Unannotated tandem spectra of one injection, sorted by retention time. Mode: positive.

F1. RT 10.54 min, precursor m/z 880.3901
# > 50 %
117.0902, 175.1325, 186.1231, 233.1734, 291.2158, 505.3350, 512.6721, 583.3929, 612.4132, 621.4107, 641.4332, 670.4514, 670.9518, 728.4936, 737.5018, 795.5409, 853.5872
# 15–50 %
429.2813

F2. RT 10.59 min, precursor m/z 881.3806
# > 50 %
117.0900, 175.1314, 233.1748, 447.2934, 853.5923
# 15–50 %
115.0752, 157.1216, 215.1453, 291.2161, 496.3280, 505.3351, 563.3763, 641.4351, 670.4559, 679.4579, 728.9978, 737.5010, 795.5462

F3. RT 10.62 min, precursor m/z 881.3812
# > 50 %
117.0913, 157.1215, 175.1310, 233.1752, 447.2928, 505.3369, 554.3682, 563.3792, 621.4177, 641.4290, 679.4592, 729.0015, 737.4935
# 15–50 %
291.2188, 438.2857, 467.3087, 612.4179, 853.5787

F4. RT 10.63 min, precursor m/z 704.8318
# > 50 %
175.1338, 389.2504, 438.7806, 447.2943, 505.3354, 563.3763, 621.4205, 679.4590
# 15–50 %
117.0903, 331.2134, 351.2300, 380.2418, 429.2883, 467.3004, 496.3301, 525.3508, 545.3632, 554.8703

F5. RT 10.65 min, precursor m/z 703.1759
# > 50 %
117.0898, 175.1340, 186.1210, 233.1723, 331.2070, 371.2416, 389.2526, 438.2883, 447.2964, 448.2976, 467.3119, 505.3372, 525.3524, 563.3805, 621.4203, 622.4250, 679.4493, 680.4605

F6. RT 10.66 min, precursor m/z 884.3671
# > 50 %
117.0927, 175.1325, 233.1757, 409.2685, 493.6644, 513.0118, 525.3508, 563.3763, 612.4116, 641.9327, 670.4592, 670.9565, 729.0004, 757.5164, 853.5835, 884.3619
# 15–50 %
409.7660, 795.5529

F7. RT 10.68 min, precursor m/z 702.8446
# > 50 %
175.1308, 233.1711, 380.2507, 389.2541, 409.2613, 447.2890, 467.3064, 505.3381, 621.4176, 679.4706, 680.4644
# 15–50 %
117.0930, 390.2536, 438.7885, 554.3651, 563.3692, 622.4202, 700.0726

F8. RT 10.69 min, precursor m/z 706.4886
# > 50 %
706.4807
# 15–50 %
389.2543, 563.3768, 612.4052, 679.4602
# ≤ 15 %
117.0913, 175.1359, 380.2443, 447.2865, 467.3114, 496.3311, 505.3388, 525.8463, 554.8704, 621.4143, 641.4321, 680.4604, 699.4756

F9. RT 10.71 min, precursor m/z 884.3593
# > 50 %
175.1315, 473.9856, 641.4366, 699.4796, 884.3538
# 15–50 %
115.0753, 117.0926, 233.1723, 467.8056, 512.6724, 525.3499, 563.3710, 583.3898, 612.9111, 670.9609, 728.9829, 758.0155, 795.5446

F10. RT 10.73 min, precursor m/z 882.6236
# > 50 %
117.0907, 175.1321, 233.1755, 737.4930, 795.5467
# 15–50 %
115.0754, 157.1212, 438.2885, 467.3072, 496.8291, 505.3295, 525.3524, 563.3760, 621.4208, 670.9572, 699.4728, 699.9782, 853.5811

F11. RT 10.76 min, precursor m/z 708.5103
# > 50 %
495.2664, 551.3267, 607.3904, 663.4529
# 15–50 %
439.2021, 496.2685, 552.3317, 608.3964, 664.4576
# ≤ 15 %
553.3336, 563.3766, 609.4088, 665.4546, 670.4481, 679.4579, 706.1436, 706.4749, 706.8179

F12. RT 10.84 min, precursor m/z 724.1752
# > 50 %
175.1343, 233.1762, 505.3329, 525.3467, 563.3839, 679.4636
# 15–50 %
380.2426, 389.2480, 390.2498, 438.2946, 447.2877, 448.2983, 467.3057, 496.3305, 554.3704, 621.4168, 622.4246, 720.6978

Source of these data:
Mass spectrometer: impact
This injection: run type: blank; method: C18 RP-UHPLC, Bruker Maxis Impact, positive ESI
Title: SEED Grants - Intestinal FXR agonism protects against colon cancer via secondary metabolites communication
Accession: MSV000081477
